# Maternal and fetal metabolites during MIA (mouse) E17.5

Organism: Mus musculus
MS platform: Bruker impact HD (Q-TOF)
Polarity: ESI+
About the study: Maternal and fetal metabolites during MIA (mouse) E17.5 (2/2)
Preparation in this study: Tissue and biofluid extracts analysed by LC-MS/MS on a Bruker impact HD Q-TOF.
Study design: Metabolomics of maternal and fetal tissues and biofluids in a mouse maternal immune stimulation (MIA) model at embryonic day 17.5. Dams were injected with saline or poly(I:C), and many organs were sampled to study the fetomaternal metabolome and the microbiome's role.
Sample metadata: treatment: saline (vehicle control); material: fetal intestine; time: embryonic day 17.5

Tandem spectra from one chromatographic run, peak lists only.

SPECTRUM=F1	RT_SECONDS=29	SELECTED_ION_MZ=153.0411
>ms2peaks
• 106.9934 [8]
• 131.9633 [8]
• 135.0246 [10]
• 136.0279 [8]
• 153.0433 [100]

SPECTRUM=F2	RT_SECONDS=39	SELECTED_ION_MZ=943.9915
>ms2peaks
• 226.0826 [7]
• 433.4107 [10]
• 440.3068 [10]
• 542.7911 [10]
• 543.4353 [10]
• 610.3067 [10]
• 676.3763 [9]
• 687.5362 [9]
• 791.0776 [8]
• 943.9929 [100]

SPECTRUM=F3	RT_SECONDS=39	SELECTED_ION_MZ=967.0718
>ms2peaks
• 306.0288 [9]
• 412.1372 [13]
• 449.7907 [8]
• 528.8853 [9]
• 635.7747 [8]
• 703.4432 [9]
• 789.9860 [16]
• 921.6912 [8]
• 922.0154 [100]
• 923.0070 [25]

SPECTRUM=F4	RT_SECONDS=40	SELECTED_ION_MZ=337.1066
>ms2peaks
• 202.0947 [14]
• 245.9562 [12]
• 274.9808 [12]
• 276.1807 [12]
• 280.9792 [16]
• 303.2381 [12]
• 306.0985 [20]
• 319.2874 [11]
• 335.1628 [12]
• 337.1057 [100]

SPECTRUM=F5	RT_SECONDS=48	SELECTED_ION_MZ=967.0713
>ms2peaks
• 321.9382 [10]
• 390.9738 [7]
• 429.9996 [7]
• 635.3631 [8]
• 677.9806 [18]
• 773.4225 [7]
• 789.9873 [7]
• 922.0143 [100]
• 923.0062 [8]
• 962.9752 [7]

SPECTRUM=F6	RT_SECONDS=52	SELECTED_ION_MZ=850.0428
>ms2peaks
• 319.9278 [8]
• 323.9798 [8]
• 348.9727 [13]
• 359.9396 [11]
• 606.4113 [8]
• 675.9905 [12]
• 693.9860 [10]
• 808.0030 [100]
• 809.0125 [16]
• 850.0350 [32]

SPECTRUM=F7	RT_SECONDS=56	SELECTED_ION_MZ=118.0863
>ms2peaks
• 99.9509 [7]
• 118.0870 [100]

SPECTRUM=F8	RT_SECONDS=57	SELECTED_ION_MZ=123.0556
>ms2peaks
• 80.0493 [12]
• 99.9510 [5]
• 123.0563 [100]

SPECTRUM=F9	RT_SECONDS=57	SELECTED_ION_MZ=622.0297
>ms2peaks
• 266.9297 [3]
• 309.9532 [3]
• 312.9174 [3]
• 341.0140 [3]
• 351.9574 [6]
• 413.9791 [7]
• 455.9827 [11]
• 540.0090 [3]
• 589.9123 [3]
• 622.0267 [100]

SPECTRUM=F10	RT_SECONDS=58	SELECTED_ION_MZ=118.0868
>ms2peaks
• 105.5202 [7]
• 118.0868 [100]

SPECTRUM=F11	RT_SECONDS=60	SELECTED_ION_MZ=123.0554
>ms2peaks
• 97.0234 [10]
• 99.9482 [8]
• 112.0249 [12]
• 113.9607 [6]
• 123.0584 [100]

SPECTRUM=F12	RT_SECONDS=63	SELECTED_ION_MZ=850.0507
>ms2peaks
• 248.9163 [8]
• 319.9379 [12]
• 411.9366 [12]
• 451.9492 [9]
• 463.9648 [8]
• 583.9676 [12]
• 732.7202 [13]
• 807.9985 [100]
• 808.9941 [11]
• 850.0421 [24]

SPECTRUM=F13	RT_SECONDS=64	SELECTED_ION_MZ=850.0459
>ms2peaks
• 348.0170 [14]
• 451.9521 [18]
• 597.9868 [12]
• 604.9558 [12]
• 607.1604 [25]
• 654.0436 [14]
• 675.9824 [18]
• 705.7823 [12]
• 807.9980 [100]
• 808.9996 [38]

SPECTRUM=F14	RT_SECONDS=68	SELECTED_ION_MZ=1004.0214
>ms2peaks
• 337.8915 [8]
• 415.8925 [8]
• 448.0725 [11]
• 729.4095 [11]
• 762.5175 [14]
• 855.9588 [13]
• 889.8029 [12]
• 943.9866 [100]
• 945.0091 [21]
• 982.0251 [10]

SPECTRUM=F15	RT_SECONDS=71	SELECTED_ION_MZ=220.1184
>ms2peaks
• 87.1020 [12]
• 116.0324 [10]
• 174.0572 [10]
• 177.1028 [12]
• 183.0236 [15]
• 185.0857 [17]
• 195.9779 [10]
• 202.1084 [27]
• 203.0262 [10]
• 220.1169 [100]

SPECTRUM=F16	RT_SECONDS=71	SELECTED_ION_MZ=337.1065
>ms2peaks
• 97.0200 [9]
• 167.0223 [10]
• 168.9861 [11]
• 205.0645 [12]
• 237.8740 [11]
• 244.9408 [10]
• 287.1762 [11]
• 318.9833 [10]
• 329.6791 [12]
• 337.1027 [100]

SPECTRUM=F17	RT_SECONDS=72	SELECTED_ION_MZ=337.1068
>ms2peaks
• 136.0661 [16]
• 153.0546 [13]
• 168.9920 [12]
• 211.0712 [9]
• 258.0363 [13]
• 285.9519 [10]
• 287.9930 [9]
• 301.9827 [11]
• 309.1181 [19]
• 337.1075 [100]

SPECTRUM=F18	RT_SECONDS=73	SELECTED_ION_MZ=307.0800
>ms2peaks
• 136.0665 [27]
• 137.0672 [9]
• 152.0566 [100]
• 176.9200 [10]
• 209.0383 [10]
• 218.9214 [13]
• 232.0867 [12]
• 268.1154 [14]
• 287.2334 [10]
• 305.0105 [11]

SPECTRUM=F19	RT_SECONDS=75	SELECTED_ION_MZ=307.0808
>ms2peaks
• 97.0269 [8]
• 98.0342 [5]
• 119.0134 [4]
• 135.0382 [6]
• 136.0623 [52]
• 152.0566 [100]
• 153.0394 [6]
• 154.0577 [4]
• 249.9865 [4]
• 272.1316 [5]

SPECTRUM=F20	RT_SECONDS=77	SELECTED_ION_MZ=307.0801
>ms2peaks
• 135.0298 [13]
• 136.0613 [53]
• 152.0571 [100]
• 153.0398 [28]
• 243.1111 [13]
• 248.9000 [11]
• 257.0209 [13]
• 263.2486 [12]
• 268.1081 [15]
• 305.1559 [11]

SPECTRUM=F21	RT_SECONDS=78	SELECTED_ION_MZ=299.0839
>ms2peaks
• 109.0988 [7]
• 119.0358 [8]
• 136.0627 [100]
• 137.0669 [15]
• 163.0166 [8]
• 170.0681 [7]
• 186.0918 [11]
• 221.0619 [15]
• 257.2523 [12]
• 299.0803 [28]

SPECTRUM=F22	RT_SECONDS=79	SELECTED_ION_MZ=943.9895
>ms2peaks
• 407.0107 [11]
• 414.7746 [11]
• 461.7540 [9]
• 490.9844 [9]
• 542.3220 [11]
• 584.3438 [9]
• 584.3815 [14]
• 674.1947 [11]
• 704.4734 [10]
• 943.9958 [100]

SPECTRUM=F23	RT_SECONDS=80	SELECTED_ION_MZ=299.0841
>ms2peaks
• 136.0616 [100]
• 137.0646 [8]
• 167.0256 [7]
• 204.0270 [4]
• 221.0682 [5]
• 250.0988 [4]
• 283.0447 [5]
• 285.9250 [5]
• 297.1399 [4]
• 299.0805 [38]

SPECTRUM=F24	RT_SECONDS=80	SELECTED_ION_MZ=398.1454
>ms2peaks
• 132.0536 [14]
• 147.0204 [17]
• 147.0585 [58]
• 149.0671 [27]
• 152.0529 [15]
• 261.1180 [14]
• 268.0777 [100]
• 380.1260 [30]
• 380.3669 [21]
• 398.1442 [77]

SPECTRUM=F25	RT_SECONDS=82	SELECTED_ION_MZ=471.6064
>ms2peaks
• 86.0994 [11]
• 136.0609 [100]
• 137.0662 [18]
• 152.0259 [10]
• 152.0600 [65]
• 153.0392 [14]
• 268.1042 [14]
• 330.0570 [20]
• 359.8674 [11]
• 396.0800 [15]

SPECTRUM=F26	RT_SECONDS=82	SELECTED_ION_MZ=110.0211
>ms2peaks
• 86.0072 [28]
• 87.0042 [34]
• 95.0131 [30]
• 96.0074 [100]
• 98.0066 [26]
• 99.0190 [73]
• 105.0157 [70]
• 106.0164 [27]

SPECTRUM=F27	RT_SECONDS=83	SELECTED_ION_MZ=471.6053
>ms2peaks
• 135.0228 [9]
• 136.0625 [100]
• 137.0636 [19]
• 152.0586 [95]
• 268.1098 [10]
• 328.7779 [10]
• 339.0639 [11]
• 396.0950 [15]
• 444.1027 [12]
• 462.1040 [11]

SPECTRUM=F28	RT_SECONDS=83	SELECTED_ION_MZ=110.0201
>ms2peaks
• 87.0034 [84]
• 90.9487 [25]
• 95.0106 [100]
• 96.0078 [56]
• 99.0160 [32]
• 108.0053 [32]

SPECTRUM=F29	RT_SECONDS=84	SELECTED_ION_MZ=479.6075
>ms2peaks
• 97.0298 [35]
• 136.0649 [30]
• 152.0574 [100]
• 172.0287 [12]
• 308.9568 [10]
• 330.0636 [31]
• 348.0644 [18]
• 386.9490 [10]
• 437.4221 [11]
• 462.1103 [17]

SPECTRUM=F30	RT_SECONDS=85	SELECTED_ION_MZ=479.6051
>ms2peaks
• 97.0293 [7]
• 112.0521 [8]
• 135.0320 [18]
• 136.0593 [34]
• 152.0578 [100]
• 153.0604 [14]
• 331.0768 [10]
• 386.0004 [8]
• 395.9633 [10]
• 406.2508 [10]

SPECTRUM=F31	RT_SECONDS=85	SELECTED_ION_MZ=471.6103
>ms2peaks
• 136.0613 [100]
• 152.0596 [90]
• 188.0720 [8]
• 232.0713 [8]
• 232.0968 [10]
• 279.0641 [10]
• 330.0621 [13]
• 342.8632 [9]
• 392.9894 [9]
• 469.5605 [15]

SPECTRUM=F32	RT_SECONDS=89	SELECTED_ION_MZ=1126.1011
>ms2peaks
• 118.0627 [5]
• 188.0700 [50]
• 189.0664 [7]
• 205.0985 [100]
• 206.1022 [17]
• 357.1104 [4]
• 922.0117 [49]
• 923.0288 [11]
• 982.5024 [5]
• 1009.1746 [5]

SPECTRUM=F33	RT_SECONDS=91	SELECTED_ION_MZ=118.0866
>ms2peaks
• 117.0728 [15]
• 118.0661 [38]
• 118.0853 [100]
• 118.1254 [8]

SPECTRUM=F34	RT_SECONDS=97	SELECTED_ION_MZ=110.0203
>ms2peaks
• 77.9960 [15]
• 86.9656 [12]
• 87.0039 [100]
• 96.0103 [94]
• 99.0141 [31]
• 100.0777 [5]

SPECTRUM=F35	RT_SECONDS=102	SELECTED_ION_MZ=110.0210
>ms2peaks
• 87.0039 [30]
• 96.0109 [100]
• 99.0104 [6]
• 105.0169 [21]
• 108.0171 [12]
• 110.0211 [9]

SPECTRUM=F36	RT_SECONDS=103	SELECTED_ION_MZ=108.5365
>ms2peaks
• 86.0056 [31]
• 87.0029 [100]
• 96.0100 [59]

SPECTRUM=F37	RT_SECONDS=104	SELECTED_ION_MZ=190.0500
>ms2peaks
• 117.0566 [8]
• 139.9827 [8]
• 141.0928 [8]
• 141.9700 [8]
• 144.0453 [20]
• 162.0333 [9]
• 162.0570 [49]
• 163.0265 [8]
• 165.9914 [9]
• 190.0490 [100]

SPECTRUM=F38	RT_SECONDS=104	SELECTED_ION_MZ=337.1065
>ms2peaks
• 110.0716 [12]
• 112.0841 [10]
• 199.9821 [11]
• 244.0379 [11]
• 244.1703 [10]
• 303.1142 [16]
• 311.0165 [10]
• 316.0135 [10]
• 335.1710 [10]
• 337.1065 [100]

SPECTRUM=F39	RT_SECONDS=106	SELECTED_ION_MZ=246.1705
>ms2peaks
• 85.0281 [8]
• 86.0955 [11]
• 103.0539 [12]
• 116.9761 [14]
• 117.0538 [7]
• 155.0905 [8]
• 177.0549 [6]
• 185.0834 [7]
• 188.9283 [11]
• 246.1724 [100]

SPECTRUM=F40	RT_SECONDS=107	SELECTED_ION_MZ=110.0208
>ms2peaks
• 87.0037 [100]
• 90.0073 [14]
• 96.0105 [53]
• 99.0135 [43]
• 99.9481 [15]
• 105.0159 [13]

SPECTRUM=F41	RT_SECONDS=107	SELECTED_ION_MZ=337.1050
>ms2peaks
• 168.9713 [10]
• 169.9528 [10]
• 197.0309 [13]
• 259.0352 [10]
• 261.1566 [10]
• 262.9984 [11]
• 291.0157 [10]
• 291.1127 [13]
• 302.2902 [12]
• 337.1057 [100]

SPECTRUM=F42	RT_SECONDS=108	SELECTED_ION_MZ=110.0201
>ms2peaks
• 87.0037 [90]
• 96.0097 [100]
• 98.0147 [13]
• 99.0116 [33]
• 105.0121 [18]

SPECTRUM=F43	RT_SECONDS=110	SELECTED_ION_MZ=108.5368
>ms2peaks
• 80.7317 [5]
• 87.0054 [41]
• 94.7056 [6]
• 96.0104 [14]
• 97.5186 [19]
• 98.5134 [100]

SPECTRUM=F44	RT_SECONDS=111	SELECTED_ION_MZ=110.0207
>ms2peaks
• 86.0073 [24]
• 87.0042 [57]
• 90.9459 [27]
• 95.0123 [40]
• 96.0109 [95]
• 98.0476 [15]
• 99.0170 [100]
• 100.0341 [65]
• 104.9936 [11]
• 110.0219 [35]

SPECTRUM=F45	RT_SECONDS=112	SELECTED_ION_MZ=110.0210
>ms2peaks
• 77.9929 [37]
• 86.0078 [34]
• 87.0044 [100]
• 96.0102 [63]
• 97.0099 [57]
• 99.0134 [29]

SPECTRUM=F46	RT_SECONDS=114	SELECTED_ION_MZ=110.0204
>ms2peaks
• 87.0044 [100]
• 88.0152 [17]
• 96.0092 [95]
• 98.0177 [22]
• 99.0149 [56]
• 105.0031 [18]
• 107.0426 [11]

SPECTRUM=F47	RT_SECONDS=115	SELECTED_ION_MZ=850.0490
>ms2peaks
• 245.9381 [17]
• 248.9188 [16]
• 587.2213 [13]
• 604.2656 [12]
• 640.2214 [12]
• 675.9597 [18]
• 807.9982 [100]
• 809.0061 [19]
• 847.3287 [14]
• 850.0521 [43]

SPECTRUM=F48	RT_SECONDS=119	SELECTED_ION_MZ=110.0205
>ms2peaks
• 79.9389 [20]
• 80.9370 [20]
• 86.0051 [25]
• 87.0042 [71]
• 95.0133 [23]
• 96.0094 [100]
• 97.0103 [28]
• 99.0154 [74]
• 99.9501 [44]
• 110.0213 [27]

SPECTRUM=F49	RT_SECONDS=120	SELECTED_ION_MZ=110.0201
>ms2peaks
• 87.0050 [83]
• 90.9501 [35]
• 96.0073 [100]
• 97.0145 [27]
• 99.0135 [40]
• 107.0100 [21]
• 108.0189 [15]

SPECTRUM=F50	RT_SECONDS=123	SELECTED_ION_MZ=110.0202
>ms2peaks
• 77.9980 [18]
• 87.0043 [61]
• 95.0121 [28]
• 96.0092 [100]
• 99.0147 [14]
• 99.9434 [9]
• 105.0146 [16]

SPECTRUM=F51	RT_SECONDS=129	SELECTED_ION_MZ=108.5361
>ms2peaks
• 86.0084 [53]
• 87.0033 [100]
• 98.0122 [33]
• 99.9513 [27]

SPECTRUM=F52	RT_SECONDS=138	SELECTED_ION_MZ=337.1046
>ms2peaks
• 98.0992 [8]
• 199.0287 [10]
• 223.9784 [9]
• 241.0411 [10]
• 267.9913 [8]
• 278.1497 [13]
• 310.9335 [8]
• 316.9320 [10]
• 319.2848 [9]
• 337.1044 [100]

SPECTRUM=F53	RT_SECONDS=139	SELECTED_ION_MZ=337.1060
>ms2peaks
• 130.0898 [7]
• 207.0876 [7]
• 215.0744 [6]
• 229.0817 [7]
• 229.9307 [6]
• 253.0952 [5]
• 278.9861 [6]
• 303.7607 [12]
• 335.2196 [7]
• 337.1070 [100]

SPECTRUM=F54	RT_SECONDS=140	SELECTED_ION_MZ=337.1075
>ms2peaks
• 86.0954 [20]
• 136.0839 [11]
• 172.9757 [9]
• 188.1371 [14]
• 247.0482 [10]
• 263.0068 [11]
• 292.9259 [12]
• 294.2858 [10]
• 311.8787 [10]
• 337.1091 [100]

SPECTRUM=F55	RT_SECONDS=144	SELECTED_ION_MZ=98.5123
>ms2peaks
• 87.0057 [98]
• 90.9490 [26]
• 96.0091 [100]

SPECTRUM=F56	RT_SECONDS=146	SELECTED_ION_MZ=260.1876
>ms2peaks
• 85.0283 [49]
• 144.0930 [6]
• 160.0093 [11]
• 184.9863 [8]
• 201.1121 [33]
• 203.0106 [6]
• 214.9956 [6]
• 223.0501 [14]
• 236.0690 [8]
• 260.1879 [100]

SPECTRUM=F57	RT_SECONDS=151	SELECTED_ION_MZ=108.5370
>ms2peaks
• 77.9998 [45]
• 86.0078 [46]
• 87.0049 [100]
• 87.1234 [24]
• 95.0131 [37]
• 96.0103 [37]
• 105.0286 [48]

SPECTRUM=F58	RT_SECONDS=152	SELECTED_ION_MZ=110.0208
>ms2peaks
• 87.0036 [100]
• 93.0193 [23]
• 96.0076 [83]
• 99.0141 [34]
• 107.0183 [32]

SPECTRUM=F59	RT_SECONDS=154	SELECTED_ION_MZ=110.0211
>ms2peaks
• 87.0041 [94]
• 95.9087 [17]
• 96.0100 [100]
• 99.0160 [20]
• 105.0159 [45]
• 110.0219 [9]

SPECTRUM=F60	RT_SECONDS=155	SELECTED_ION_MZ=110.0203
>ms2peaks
• 78.0022 [33]
• 87.0049 [89]
• 96.0095 [100]
• 99.0140 [90]

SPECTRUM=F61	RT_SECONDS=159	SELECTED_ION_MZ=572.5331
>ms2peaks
• 129.0949 [14]
• 187.1563 [14]
• 188.1091 [13]
• 191.0094 [17]
• 423.9754 [13]
• 487.7249 [13]
• 526.5083 [100]
• 527.0208 [19]
• 569.2917 [14]
• 569.3166 [19]

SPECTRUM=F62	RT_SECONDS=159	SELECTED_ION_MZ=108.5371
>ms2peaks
• 85.5042 [8]
• 87.0035 [21]
• 96.0095 [30]
• 98.5128 [100]
• 106.5177 [8]

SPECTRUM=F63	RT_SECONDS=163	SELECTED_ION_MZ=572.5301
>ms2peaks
• 149.0102 [28]
• 197.1304 [28]
• 383.6582 [17]
• 523.6996 [16]
• 526.5101 [100]
• 526.9769 [17]
• 527.0041 [25]
• 560.3657 [23]
• 570.2866 [28]
• 570.7806 [17]

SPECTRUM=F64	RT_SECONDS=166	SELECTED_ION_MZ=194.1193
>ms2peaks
• 135.0465 [28]
• 135.9414 [8]
• 146.9938 [11]
• 148.9924 [9]
• 149.0167 [15]
• 151.9605 [11]
• 152.9581 [12]
• 157.0406 [12]
• 166.0121 [12]
• 194.1176 [100]

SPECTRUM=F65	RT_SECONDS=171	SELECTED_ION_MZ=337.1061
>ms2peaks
• 122.0771 [10]
• 167.0235 [10]
• 187.9977 [9]
• 230.9839 [13]
• 277.0255 [11]
• 286.0724 [12]
• 312.9388 [11]
• 315.0472 [11]
• 335.2589 [17]
• 337.1051 [100]

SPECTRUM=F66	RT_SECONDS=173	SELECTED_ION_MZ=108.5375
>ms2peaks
• 87.0048 [14]
• 89.5083 [10]
• 96.0100 [33]
• 97.0099 [8]
• 97.5178 [10]
• 98.5121 [100]
• 99.5081 [12]

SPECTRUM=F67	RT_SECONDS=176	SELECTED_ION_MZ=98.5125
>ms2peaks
• 86.0096 [67]
• 87.0043 [80]
• 88.9551 [49]
• 95.0164 [100]
• 96.0130 [93]

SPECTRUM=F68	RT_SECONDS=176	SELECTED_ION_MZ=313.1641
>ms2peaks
• 110.0699 [10]
• 127.1125 [11]
• 149.0611 [26]
• 210.9853 [15]
• 219.9644 [9]
• 221.0302 [10]
• 291.0914 [10]
• 299.1103 [13]
• 311.2312 [14]
• 313.1630 [100]

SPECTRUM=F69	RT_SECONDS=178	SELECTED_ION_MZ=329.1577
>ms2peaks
• 149.0129 [7]
• 175.1473 [7]
• 177.0832 [8]
• 213.7861 [9]
• 248.9801 [8]
• 258.0357 [8]
• 271.1065 [7]
• 293.0135 [7]
• 308.0390 [7]
• 329.1615 [100]

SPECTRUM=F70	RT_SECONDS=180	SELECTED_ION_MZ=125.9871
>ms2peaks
• 84.9596 [100]
• 101.1197 [5]
• 102.9579 [10]
• 106.0274 [13]
• 114.0122 [5]
• 115.9992 [7]

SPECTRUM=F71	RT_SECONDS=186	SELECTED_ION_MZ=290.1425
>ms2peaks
• 154.1219 [13]
• 160.0155 [7]
• 168.0799 [10]
• 170.0415 [9]
• 186.1491 [7]
• 193.0052 [7]
• 212.1001 [8]
• 244.1610 [9]
• 282.9349 [11]
• 290.1420 [100]

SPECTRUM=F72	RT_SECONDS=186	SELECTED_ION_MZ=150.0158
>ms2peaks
• 96.9880 [9]
• 116.9860 [16]
• 127.0413 [13]
• 132.0106 [11]
• 146.0107 [9]
• 150.0154 [100]

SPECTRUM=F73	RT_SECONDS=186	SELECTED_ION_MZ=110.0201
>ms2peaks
• 87.0037 [86]
• 90.9049 [21]
• 96.0098 [100]
• 99.0140 [39]
• 99.9486 [18]

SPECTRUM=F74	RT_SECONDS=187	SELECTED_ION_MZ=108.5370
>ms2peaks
• 86.0056 [11]
• 87.0041 [33]
• 96.0100 [30]
• 97.5147 [20]
• 98.5133 [100]

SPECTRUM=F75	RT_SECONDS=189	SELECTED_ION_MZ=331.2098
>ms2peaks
• 149.0591 [39]
• 165.1269 [7]
• 198.0233 [9]
• 208.2645 [9]
• 233.0237 [6]
• 248.9571 [6]
• 264.0058 [7]
• 323.9077 [7]
• 329.1911 [20]
• 331.2091 [100]

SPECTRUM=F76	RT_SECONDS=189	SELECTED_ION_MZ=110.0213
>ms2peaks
• 86.0072 [24]
• 87.0047 [96]
• 95.0320 [16]
• 96.0097 [100]
• 98.0168 [19]
• 99.0112 [12]
• 100.0129 [25]
• 108.0193 [21]
• 110.0199 [19]

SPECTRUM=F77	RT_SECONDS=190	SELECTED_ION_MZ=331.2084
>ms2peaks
• 133.9760 [6]
• 228.9989 [4]
• 247.0742 [6]
• 248.0073 [6]
• 249.0201 [5]
• 284.9375 [5]
• 295.0693 [5]
• 329.1403 [7]
• 329.2000 [22]
• 331.2124 [100]

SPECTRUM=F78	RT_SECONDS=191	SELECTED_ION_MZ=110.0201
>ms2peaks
• 87.0032 [45]
• 87.9458 [12]
• 96.0099 [100]
• 105.0156 [13]

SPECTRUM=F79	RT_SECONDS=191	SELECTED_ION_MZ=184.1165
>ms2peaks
• 97.9699 [11]
• 131.9736 [16]
• 141.9591 [14]
• 142.9642 [11]
• 143.0880 [28]
• 143.9960 [15]
• 159.9710 [100]
• 161.0984 [21]
• 161.9768 [18]
• 184.1152 [36]

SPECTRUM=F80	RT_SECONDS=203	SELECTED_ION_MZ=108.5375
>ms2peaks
• 86.0069 [44]
• 86.9791 [42]
• 90.9037 [40]
• 95.0114 [100]
• 96.0099 [35]

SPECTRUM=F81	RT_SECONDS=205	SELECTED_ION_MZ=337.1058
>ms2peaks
• 98.9763 [7]
• 130.9973 [7]
• 221.9956 [9]
• 239.1575 [8]
• 241.9902 [7]
• 254.9523 [7]
• 263.0650 [9]
• 264.0922 [10]
• 266.0063 [9]
• 337.1034 [100]

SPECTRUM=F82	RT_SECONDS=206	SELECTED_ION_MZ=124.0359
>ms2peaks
• 80.0492 [100]
• 82.9811 [43]
• 84.9590 [48]
• 99.9470 [65]
• 106.0950 [46]
• 113.9637 [48]

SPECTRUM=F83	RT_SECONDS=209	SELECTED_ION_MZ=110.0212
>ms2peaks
• 86.0051 [30]
• 86.9895 [21]
• 87.0061 [24]
• 88.0244 [49]
• 93.0215 [22]
• 95.0183 [23]
• 96.0087 [100]
• 99.0210 [31]
• 107.0110 [29]

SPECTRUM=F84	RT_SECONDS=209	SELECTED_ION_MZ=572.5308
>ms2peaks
• 233.1665 [10]
• 245.9242 [11]
• 340.9439 [11]
• 433.5127 [12]
• 492.8927 [12]
• 526.5103 [100]
• 527.0072 [11]
• 565.9567 [13]
• 569.3176 [12]
• 570.5370 [13]

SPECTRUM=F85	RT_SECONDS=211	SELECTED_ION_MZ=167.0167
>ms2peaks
• 84.9594 [100]
• 95.0862 [11]
• 102.9691 [19]
• 125.9861 [12]
• 129.0345 [9]
• 130.0092 [11]
• 144.0012 [25]
• 153.0507 [22]
• 160.9847 [9]
• 162.0034 [9]

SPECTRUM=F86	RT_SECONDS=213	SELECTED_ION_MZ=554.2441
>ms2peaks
• 339.9965 [6]
• 472.9626 [9]
• 477.8039 [8]
• 518.2207 [12]
• 530.4384 [7]
• 536.2356 [26]
• 536.2748 [7]
• 537.2415 [11]
• 551.2816 [7]
• 554.2451 [100]

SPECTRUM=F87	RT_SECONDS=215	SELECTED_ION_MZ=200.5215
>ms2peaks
• 90.9034 [34]
• 123.1140 [51]
• 146.9575 [41]
• 158.9677 [54]
• 163.1455 [100]
• 171.1195 [41]
• 172.1369 [41]
• 176.9734 [62]
• 193.1202 [60]
• 195.0207 [38]

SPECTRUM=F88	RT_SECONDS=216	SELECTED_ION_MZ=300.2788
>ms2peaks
• 140.1456 [18]
• 183.0832 [10]
• 183.9801 [12]
• 216.2286 [12]
• 239.0431 [11]
• 263.7346 [10]
• 264.2350 [11]
• 286.6840 [13]
• 287.1419 [13]
• 300.2824 [100]

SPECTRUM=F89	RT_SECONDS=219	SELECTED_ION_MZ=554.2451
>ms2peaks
• 300.2822 [8]
• 447.3200 [4]
• 500.2119 [11]
• 501.2274 [6]
• 518.2310 [17]
• 532.2267 [7]
• 536.2344 [54]
• 537.2416 [14]
• 538.2939 [6]
• 554.2509 [100]

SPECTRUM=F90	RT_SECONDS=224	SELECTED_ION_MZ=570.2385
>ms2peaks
• 163.9738 [4]
• 500.2305 [4]
• 517.2050 [4]
• 524.2292 [4]
• 526.5297 [4]
• 534.2198 [11]
• 535.2203 [5]
• 552.2324 [13]
• 554.2731 [7]
• 570.2396 [100]

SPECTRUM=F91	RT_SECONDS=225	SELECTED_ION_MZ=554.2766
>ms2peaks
• 148.0051 [42]
• 478.2612 [8]
• 480.2862 [6]
• 500.2400 [26]
• 501.2512 [11]
• 503.2583 [7]
• 518.2593 [24]
• 536.2687 [15]
• 552.2355 [19]
• 554.2728 [100]

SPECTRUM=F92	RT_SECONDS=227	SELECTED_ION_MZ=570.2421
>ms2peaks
• 120.0720 [7]
• 163.9700 [7]
• 167.0214 [6]
• 226.1175 [8]
• 393.1009 [10]
• 419.8393 [7]
• 487.4781 [7]
• 496.1218 [8]
• 526.5093 [9]
• 570.2390 [100]

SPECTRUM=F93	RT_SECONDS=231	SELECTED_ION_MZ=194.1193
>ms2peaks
• 107.0536 [10]
• 130.9880 [8]
• 133.9958 [14]
• 134.9763 [5]
• 135.0435 [13]
• 149.0137 [12]
• 181.1094 [10]
• 183.0251 [15]
• 184.9860 [7]
• 194.1195 [100]

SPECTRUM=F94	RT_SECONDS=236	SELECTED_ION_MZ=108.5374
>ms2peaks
• 87.0019 [9]
• 93.5228 [13]
• 97.0084 [11]
• 97.5140 [26]
• 98.5120 [100]
• 98.7241 [9]
• 105.5454 [10]

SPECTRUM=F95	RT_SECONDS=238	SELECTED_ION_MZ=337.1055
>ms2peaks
• 230.9470 [6]
• 241.9304 [6]
• 249.9836 [5]
• 263.9514 [9]
• 271.7173 [6]
• 275.0167 [12]
• 310.9247 [6]
• 312.9084 [6]
• 324.0032 [6]
• 337.1039 [100]

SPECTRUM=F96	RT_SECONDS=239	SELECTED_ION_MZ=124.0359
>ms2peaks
• 80.0491 [24]
• 84.9562 [24]
• 113.9600 [21]
• 124.0391 [100]

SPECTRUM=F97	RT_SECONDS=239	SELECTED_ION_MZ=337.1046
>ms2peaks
• 148.0051 [11]
• 224.9146 [9]
• 231.1486 [9]
• 231.9746 [12]
• 258.9942 [9]
• 280.1804 [10]
• 303.0404 [10]
• 312.9837 [10]
• 335.2467 [12]
• 337.1058 [100]

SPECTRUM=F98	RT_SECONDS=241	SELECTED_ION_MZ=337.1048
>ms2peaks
• 100.1246 [6]
• 184.9875 [11]
• 193.9833 [7]
• 247.8354 [8]
• 255.0194 [9]
• 319.1956 [8]
• 319.2267 [6]
• 331.2173 [6]
• 335.1547 [7]
• 337.1056 [100]

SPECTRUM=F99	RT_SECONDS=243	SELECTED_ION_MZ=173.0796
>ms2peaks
• 95.0154 [10]
• 122.0208 [20]
• 125.9876 [12]
• 130.0101 [14]
• 143.9947 [13]
• 149.0116 [12]
• 149.9211 [11]
• 150.0155 [100]
• 171.0728 [11]
• 173.0798 [59]

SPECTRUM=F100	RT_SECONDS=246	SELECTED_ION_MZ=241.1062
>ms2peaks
• 130.9995 [10]
• 152.9853 [12]
• 157.0121 [15]
• 168.9539 [11]
• 191.7941 [11]
• 194.0058 [15]
• 197.2248 [9]
• 202.8516 [14]
• 237.0370 [13]
• 241.1055 [100]

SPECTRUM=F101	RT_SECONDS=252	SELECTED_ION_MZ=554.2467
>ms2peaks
• 500.2148 [12]
• 501.2149 [3]
• 502.2030 [1]
• 518.2226 [12]
• 519.2275 [6]
• 536.2355 [17]
• 537.2401 [5]
• 538.2480 [2]
• 538.2777 [2]
• 554.2461 [100]

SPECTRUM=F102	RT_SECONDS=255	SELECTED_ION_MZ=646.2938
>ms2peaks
• 86.0947 [3]
• 300.1271 [3]
• 518.2280 [9]
• 536.2338 [7]
• 554.2466 [100]
• 555.2510 [25]
• 556.2419 [12]
• 572.2547 [6]
• 574.2662 [3]
• 646.2950 [8]

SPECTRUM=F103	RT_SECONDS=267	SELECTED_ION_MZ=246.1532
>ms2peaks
• 118.0758 [12]
• 142.1592 [50]
• 143.1629 [10]
• 174.1387 [10]
• 187.1272 [19]
• 214.9406 [10]
• 229.1244 [19]
• 230.1332 [8]
• 231.1284 [10]
• 246.1507 [100]

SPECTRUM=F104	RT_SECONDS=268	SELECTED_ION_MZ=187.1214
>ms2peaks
• 81.0689 [8]
• 121.1062 [7]
• 163.9421 [9]
• 165.0059 [6]
• 171.0324 [6]
• 172.0169 [8]
• 173.1244 [6]
• 181.9536 [14]
• 183.0270 [7]
• 187.1214 [100]

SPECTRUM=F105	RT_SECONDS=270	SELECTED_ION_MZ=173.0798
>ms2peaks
• 99.0036 [12]
• 132.0041 [14]
• 148.9990 [9]
• 149.9410 [23]
• 150.0137 [100]
• 150.0452 [12]
• 155.9819 [15]
• 158.9975 [11]
• 171.0043 [12]
• 173.0806 [42]

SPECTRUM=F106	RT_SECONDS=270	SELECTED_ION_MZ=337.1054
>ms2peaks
• 158.9242 [9]
• 177.0077 [10]
• 225.9705 [10]
• 235.0238 [8]
• 246.0781 [9]
• 254.9858 [8]
• 290.1474 [8]
• 294.8809 [11]
• 335.1605 [10]
• 337.1044 [100]

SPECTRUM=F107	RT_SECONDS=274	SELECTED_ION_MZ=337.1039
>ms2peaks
• 130.9966 [10]
• 237.1097 [10]
• 251.9309 [12]
• 254.8089 [10]
• 263.0020 [11]
• 268.9895 [10]
• 294.9433 [14]
• 299.0417 [11]
• 312.9306 [10]
• 337.1058 [100]

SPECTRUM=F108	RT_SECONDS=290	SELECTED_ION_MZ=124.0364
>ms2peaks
• 106.0285 [83]
• 117.9572 [43]
• 122.0248 [100]

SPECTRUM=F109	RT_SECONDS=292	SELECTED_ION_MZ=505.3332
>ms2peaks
• 239.0829 [4]
• 243.9037 [5]
• 247.0444 [4]
• 294.8649 [4]
• 302.8988 [4]
• 306.9138 [4]
• 326.1808 [4]
• 330.8947 [4]
• 410.3765 [6]
• 505.3314 [100]

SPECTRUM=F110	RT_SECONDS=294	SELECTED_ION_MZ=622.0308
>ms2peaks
• 244.9201 [9]
• 245.9371 [11]
• 285.9548 [5]
• 287.9328 [5]
• 309.9464 [5]
• 413.9843 [8]
• 475.9995 [5]
• 518.0092 [6]
• 540.0018 [10]
• 622.0305 [100]

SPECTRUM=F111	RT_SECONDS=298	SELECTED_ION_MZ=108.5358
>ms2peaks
• 84.0144 [32]
• 95.0136 [92]
• 99.0132 [100]
• 104.0320 [78]

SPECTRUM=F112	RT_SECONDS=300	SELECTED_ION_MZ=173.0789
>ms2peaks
• 104.0060 [18]
• 131.9362 [27]
• 131.9998 [37]
• 149.9913 [15]
• 150.0132 [100]
• 155.9726 [19]
• 157.0037 [16]
• 166.0174 [16]
• 167.9951 [15]
• 173.0765 [38]

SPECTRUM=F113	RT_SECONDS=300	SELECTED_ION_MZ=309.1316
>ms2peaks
• 125.1350 [5]
• 135.0008 [5]
• 176.9434 [11]
• 216.1268 [6]
• 225.9811 [10]
• 229.9813 [4]
• 266.8246 [6]
• 268.9606 [6]
• 284.1100 [5]
• 309.1331 [100]

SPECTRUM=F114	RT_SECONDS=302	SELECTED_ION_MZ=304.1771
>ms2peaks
• 113.0600 [100]
• 129.0140 [10]
• 189.0970 [12]
• 208.9564 [9]
• 230.9827 [9]
• 240.9647 [9]
• 257.0254 [11]
• 266.2927 [13]
• 266.9706 [13]
• 274.7593 [9]

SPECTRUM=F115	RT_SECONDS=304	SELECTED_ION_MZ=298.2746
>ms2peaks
• 107.0892 [10]
• 110.0742 [13]
• 128.1411 [13]
• 142.1576 [20]
• 147.0447 [10]
• 154.1737 [19]
• 186.1470 [10]
• 239.2323 [10]
• 263.2472 [10]
• 298.2719 [100]

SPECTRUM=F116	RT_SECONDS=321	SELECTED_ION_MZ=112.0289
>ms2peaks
• 83.0472 [10]
• 84.0167 [11]
• 88.0234 [11]
• 93.0166 [12]
• 98.0074 [22]
• 99.0183 [10]
• 102.0231 [8]
• 107.1312 [12]
• 109.0365 [10]
• 112.0298 [100]

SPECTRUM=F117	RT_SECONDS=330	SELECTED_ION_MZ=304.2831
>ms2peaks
• 107.0701 [9]
• 135.9211 [7]
• 176.0753 [9]
• 229.0090 [10]
• 247.9876 [8]
• 257.0087 [11]
• 269.9925 [11]
• 285.0263 [8]
• 302.3113 [13]
• 304.2867 [100]

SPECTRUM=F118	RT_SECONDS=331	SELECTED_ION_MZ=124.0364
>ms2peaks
• 82.0231 [40]
• 84.9595 [43]
• 107.0374 [60]
• 115.0315 [51]
• 115.9349 [38]
• 124.0364 [100]
